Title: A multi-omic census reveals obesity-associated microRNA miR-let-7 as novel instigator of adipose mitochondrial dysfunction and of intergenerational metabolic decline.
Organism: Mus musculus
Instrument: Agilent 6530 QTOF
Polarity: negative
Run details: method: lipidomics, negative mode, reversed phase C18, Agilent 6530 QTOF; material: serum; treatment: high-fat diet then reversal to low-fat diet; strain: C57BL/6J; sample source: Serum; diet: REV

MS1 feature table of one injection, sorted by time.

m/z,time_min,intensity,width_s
197.964,1.73,2.6e3,18
423.273,1.75,1.5e3,7
159.977,1.76,2.0e3,24
687.407,1.76,1.3e3,8
225.005,1.79,2.8e3,34
388.030,1.79,1.1e3,51
311.168,1.79,1.1e3,21
373.012,1.79,1.7e3,64
219.007,1.79,1.3e3,2
417.038,1.79,1.1e3,7
221.021,1.82,2.3e3,6
283.037,1.82,1.6e3,15
497.293,1.82,1.3e3,16
401.137,1.83,1.8e3,24
357.206,1.83,1.7e3,6
269.090,1.83,1.6e3,15
431.185,1.83,1.2e3,6
203.028,1.84,1.3e3,25
181.010,1.84,1.3e3,5
822.370,1.84,2.8e3,9
636.349,1.84,2.3e3,8
747.390,1.84,2.1e3,4
1188.748,1.84,1.5e3,7
449.151,1.84,1.2e3,3
926.360,1.84,1.1e3,10
828.388,1.85,2.8e3,11
221.024,1.85,2.3e3,7
1269.746,1.85,1.7e3,7
209.005,1.85,1.4e3,68
134.047,1.85,1.1e3,22
358.296,1.86,2.7e3,7
904.372,1.86,2.3e3,10
292.031,1.86,1.9e3,4
240.976,1.86,1.5e3,38
1351.748,1.86,1.1e3,6
1187.743,1.87,2.5e3,6
179.056,1.87,2.3e3,46
195.085,1.87,1.8e3,18
642.396,1.87,1.7e3,8
640.339,1.87,1.4e3,8
419.256,1.87,1.4e3,8
560.332,1.87,1.3e3,10
383.178,1.87,1.2e3,3
844.356,1.87,1.2e3,10
253.033,1.88,1.6e3,43
375.179,1.88,1.6e3,19
568.358,1.88,1.5e3,11
612.385,1.88,1.4e3,9
463.290,1.88,1.4e3,6
212.098,1.88,1.4e3,4
171.134,1.88,1.4e3,23
762.355,1.88,1.3e3,10
337.231,1.88,1.3e3,8
179.014,1.88,1.3e3,14
224.027,1.89,2.3e3,13
172.033,1.89,1.3e3,9
910.389,1.89,1.6e3,13
475.211,1.90,2.5e3,29
643.389,1.90,1.8e3,9
482.151,1.90,1.4e3,23
333.206,1.91,2.8e3,7
181.012,1.91,1.3e3,3
155.002,1.92,2.2e3,30
283.032,1.92,1.6e3,16
423.142,1.92,1.4e3,10
353.207,1.92,1.3e3,5
223.140,1.92,1.3e3,6
172.030,1.92,1.1e3,11
225.004,1.93,2.9e3,22
556.330,1.93,2.0e3,16
300.009,1.93,1.7e3,17
461.291,1.93,1.5e3,9
437.290,1.94,2.3e3,7
422.136,1.94,2.2e3,13
291.008,1.94,2.2e3,42
340.126,1.94,2.0e3,25
511.361,1.94,1.9e3,7
358.999,1.95,1.3e3,12
388.028,1.95,1.2e3,5
239.201,1.96,2.3e3,13
299.198,1.96,1.4e3,7
277.183,1.97,1.5e3,8
219.005,1.97,1.4e3,31
585.374,1.98,1.2e3,6
454.122,1.98,1.1e3,12
431.174,1.99,1.1e3,8
255.015,2.00,1.5e3,7
217.122,2.01,2.3e3,15
430.156,2.03,1.4e3,37
421.157,2.04,3.3e3,15
233.028,2.04,1.9e3,34
221.012,2.04,1.7e3,6
421.257,2.04,1.5e3,4
500.175,2.04,1.4e3,19
146.971,2.05,1.1e3,4
239.061,2.06,1.1e3,7
545.015,2.07,2.3e3,34
609.396,2.08,3.5e3,10
333.205,2.08,1.3e3,9
690.396,2.09,1.4e3,10
101.005,2.10,2.0e3,10
291.200,2.10,1.5e3,34
295.189,2.10,1.2e3,5
441.251,2.10,1.1e3,13
559.394,2.11,1.8e3,5
637.217,2.11,1.6e3,7
599.360,2.11,1.4e3,11
252.204,2.11,1.2e3,4
448.175,2.11,1.2e3,25
339.214,2.12,2.0e3,8
305.216,2.12,1.7e3,25
641.397,2.12,1.5e3,5
613.383,2.12,1.2e3,6
555.213,2.13,3.2e3,7
312.180,2.13,2.8e3,9
631.199,2.13,2.7e3,7
549.197,2.13,2.4e3,7
477.391,2.13,1.9e3,5
401.141,2.13,1.8e3,9
311.196,2.13,1.5e3,3
171.099,2.13,1.3e3,5
795.204,2.13,1.2e3,6
363.177,2.13,2.8e3,6
713.202,2.13,1.2e3,8
187.099,2.13,1.2e3,7
385.313,2.13,1.1e3,7
300.010,2.14,1.7e3,17
292.028,2.14,1.2e3,12
101.003,2.15,2.2e3,29
337.219,2.16,1.2e3,7
384.312,2.18,2.6e3,8
132.868,2.18,1.4e3,59
283.034,2.18,1.2e3,4
134.866,2.18,1.5e3,30
374.993,2.20,2.5e3,92
477.301,2.20,1.2e3,3
538.998,2.21,1.9e3,62
421.159,2.22,3.4e3,19
256.239,2.22,1.6e3,4
158.938,2.22,1.6e3,15
477.303,2.22,1.2e3,10
456.995,2.23,1.8e3,40
221.014,2.23,1.5e3,7
197.963,2.23,2.4e3,22
218.931,2.24,1.5e3,5
627.018,2.25,1.9e3,29
358.998,2.25,1.4e3,22
299.259,2.26,2.7e3,8
203.027,2.26,1.1e3,2
381.251,2.26,1.1e3,6
181.071,2.27,1.9e3,14
130.945,2.27,1.2e3,15
703.003,2.27,1.2e3,27
389.289,2.28,3.2e3,44
159.977,2.28,2.2e3,23
423.148,2.28,1.9e3,25
413.194,2.28,1.8e3,5
511.360,2.28,1.1e3,7
225.005,2.29,2.8e3,5
523.227,2.29,2.3e3,6
517.211,2.29,1.5e3,7
223.134,2.29,1.3e3,5
605.228,2.29,1.2e3,14
221.017,2.30,1.7e3,6
362.196,2.30,1.2e3,6
225.002,2.31,2.6e3,7
621.000,2.31,1.5e3,28
174.002,2.32,2.9e3,53
309.181,2.32,2.8e3,12
195.083,2.32,1.3e3,5
709.020,2.32,1.2e3,27
389.228,2.32,1.2e3,4
113.072,2.33,2.7e3,31
233.026,2.33,1.4e3,13
422.142,2.34,1.8e3,12
101.001,2.36,2.2e3,4
401.135,2.36,1.7e3,21
265.215,2.37,2.0e3,6
555.336,2.37,1.4e3,10
276.993,2.37,2.9e3,64
383.221,2.37,2.3e3,11
224.026,2.37,1.8e3,5
378.098,2.37,1.2e3,23
632.358,2.37,1.1e3,6
745.234,2.38,1.3e3,13
430.159,2.39,1.7e3,27
232.976,2.39,1.5e3,11
632.363,2.39,1.1e3,4
739.218,2.40,2.0e3,11
352.204,2.40,2.0e3,6
523.249,2.40,1.8e3,8
733.202,2.40,1.3e3,12
283.035,2.41,1.3e3,12
939.442,2.41,1.1e3,10
594.349,2.42,2.5e3,6
635.424,2.42,1.9e3,6
171.100,2.42,1.7e3,12
658.219,2.42,1.5e3,10
375.186,2.42,1.5e3,14
1174.219,2.42,2.7e3,9
663.232,2.42,2.5e3,12
468.307,2.42,2.1e3,10
553.422,2.42,2.1e3,7
325.213,2.42,1.9e3,4
477.239,2.42,1.9e3,9
1051.636,2.42,1.3e3,7
640.406,2.42,1.1e3,10
349.208,2.43,3.2e3,9
887.631,2.43,3.1e3,5
963.618,2.43,2.3e3,5
969.635,2.43,2.3e3,6
447.232,2.43,2.3e3,8
629.312,2.43,2.3e3,9
515.203,2.43,2.1e3,6
336.371,2.43,2.0e3,3
477.234,2.43,1.9e3,4
595.343,2.43,1.8e3,7
806.631,2.43,1.7e3,6
627.400,2.43,1.7e3,6
671.427,2.43,1.3e3,4
711.313,2.43,1.2e3,9
569.206,2.43,1.1e3,11
1045.620,2.44,2.5e3,5
857.436,2.44,2.3e3,7
403.208,2.44,2.0e3,9
933.422,2.44,1.9e3,7
255.354,2.44,1.7e3,2
823.508,2.44,1.7e3,7
553.201,2.44,1.5e3,10
569.200,2.44,1.4e3,5
651.201,2.44,1.3e3,10
1127.625,2.44,1.2e3,5
905.520,2.44,1.1e3,7
616.330,2.44,1.1e3,7
471.195,2.45,3.2e3,9
577.317,2.45,2.5e3,8
395.237,2.45,2.5e3,9
881.614,2.45,2.3e3,5
413.207,2.45,1.2e3,9
845.402,2.45,1.2e3,5
550.285,2.46,3.0e3,9
805.629,2.46,2.9e3,6
770.424,2.46,2.0e3,7
420.207,2.46,1.8e3,9
601.280,2.46,1.4e3,13
403.124,2.46,1.3e3,14
563.288,2.46,1.2e3,9
927.404,2.46,1.1e3,6
390.194,2.47,1.8e3,9
366.234,2.47,1.2e3,5
350.208,2.47,1.1e3,8
321.205,2.47,3.0e3,10
639.402,2.47,2.3e3,12
253.031,2.47,1.7e3,11
393.177,2.47,1.4e3,5
485.211,2.47,1.4e3,8
578.331,2.47,1.2e3,11
815.203,2.47,1.2e3,14
1015.421,2.47,1.1e3,9
821.224,2.48,2.0e3,11
323.218,2.48,1.2e3,7
291.010,2.50,1.1e3,9
391.258,2.51,2.8e3,9
352.209,2.51,1.4e3,4
195.085,2.51,1.4e3,5
655.420,2.52,2.9e3,6
305.216,2.52,1.7e3,23
291.200,2.52,1.7e3,28
375.180,2.52,1.2e3,13
475.209,2.53,1.6e3,19
358.995,2.53,1.3e3,5
225.008,2.54,1.6e3,2
454.122,2.54,1.4e3,2
269.243,2.54,1.4e3,6
403.119,2.54,1.1e3,3
155.004,2.56,1.4e3,5
219.007,2.56,1.4e3,23
217.122,2.57,2.1e3,7
218.931,2.57,1.2e3,3
225.004,2.57,2.1e3,3
493.207,2.58,1.5e3,4
352.214,2.58,1.2e3,6
423.148,2.59,1.9e3,18
358.998,2.59,1.3e3,14
422.144,2.60,1.9e3,16
138.021,2.60,1.6e3,17
551.031,2.61,1.7e3,15
456.993,2.61,1.3e3,10
703.003,2.61,1.2e3,14
225.006,2.61,1.9e3,5
232.976,2.61,1.4e3,17
549.318,2.62,1.6e3,3
269.246,2.62,1.4e3,7
218.935,2.62,1.2e3,9
335.033,2.62,1.2e3,3
305.219,2.63,1.7e3,4
405.219,2.63,1.4e3,4
216.935,2.63,1.3e3,14
468.322,2.64,1.9e3,6
158.938,2.64,1.4e3,15
709.018,2.64,1.3e3,13
323.220,2.65,3.1e3,6
291.008,2.66,1.6e3,13
373.012,2.66,1.3e3,16
397.226,2.66,2.3e3,32
627.017,2.66,1.9e3,16
311.173,2.68,1.5e3,3
195.083,2.68,1.4e3,11
381.230,2.68,1.3e3,26
130.945,2.68,1.2e3,13
983.011,2.68,1.1e3,11
352.210,2.68,1.1e3,2
633.034,2.69,1.2e3,13
545.014,2.70,2.5e3,18
561.322,2.70,1.2e3,6
159.977,2.71,2.6e3,15
233.029,2.71,1.9e3,16
671.267,2.71,1.8e3,5
311.169,2.71,1.5e3,20
221.018,2.71,1.4e3,4
209.004,2.71,1.1e3,9
734.501,2.72,2.2e3,6
223.139,2.72,1.3e3,4
217.122,2.73,2.0e3,3
401.134,2.73,1.4e3,15
291.200,2.74,2.2e3,12
325.189,2.74,1.4e3,9
983.017,2.74,1.2e3,6
253.030,2.74,1.2e3,11
441.251,2.75,1.6e3,31
121.032,2.75,1.4e3,17
497.292,2.75,1.3e3,4
523.358,2.76,1.4e3,6
283.039,2.76,1.2e3,3
915.529,2.76,1.1e3,6
771.249,2.76,1.3e3,11
523.363,2.76,1.3e3,4
847.235,2.76,1.1e3,10
283.263,2.77,3.0e3,25
765.233,2.77,2.0e3,8
511.230,2.77,1.4e3,7
683.231,2.78,3.4e3,9
362.392,2.78,2.2e3,3
740.446,2.78,2.0e3,7
378.213,2.78,1.9e3,4
909.469,2.78,1.9e3,6
1047.676,2.78,1.8e3,4
503.249,2.78,1.5e3,3
555.250,2.78,1.2e3,8
903.450,2.79,2.8e3,5
1200.235,2.79,2.6e3,6
495.366,2.79,2.2e3,7
1038.737,2.79,2.1e3,5
429.225,2.79,2.0e3,8
621.361,2.79,1.9e3,4
1041.669,2.79,1.6e3,4
823.484,2.79,1.2e3,4
459.215,2.80,3.3e3,6
421.250,2.80,2.9e3,7
657.440,2.80,2.8e3,4
347.219,2.80,2.8e3,8
412.213,2.80,2.7e3,6
473.263,2.80,2.1e3,5
959.660,2.80,1.8e3,3
679.438,2.80,1.7e3,4
541.219,2.80,1.6e3,4
985.454,2.80,1.5e3,5
1123.670,2.80,1.3e3,4
395.222,2.80,1.2e3,6
419.214,2.80,1.2e3,6
545.210,2.80,1.2e3,8
705.439,2.80,1.2e3,4
597.423,2.80,1.1e3,5
848.530,2.80,1.1e3,9
677.452,2.81,3.2e3,4
375.216,2.81,2.0e3,6
339.200,2.81,1.9e3,7
1013.676,2.81,1.8e3,4
931.673,2.81,1.8e3,4
787.444,2.81,1.8e3,3
759.455,2.81,1.6e3,3
469.262,2.81,1.5e3,7
283.256,2.81,3.3e3,3
386.319,2.81,2.9e3,6
875.461,2.81,2.0e3,4
692.411,2.81,1.7e3,8
401.213,2.81,1.7e3,4
567.224,2.81,1.4e3,8
989.676,2.81,1.2e3,3
440.237,2.81,1.1e3,3
907.673,2.81,1.1e3,4
689.246,2.82,2.8e3,9
388.213,2.82,2.5e3,3
415.297,2.82,2.3e3,5
735.456,2.82,2.3e3,4
461.218,2.82,1.8e3,5
631.245,2.82,1.6e3,7
422.134,2.82,1.6e3,3
543.225,2.82,1.4e3,4
763.445,2.82,1.3e3,4
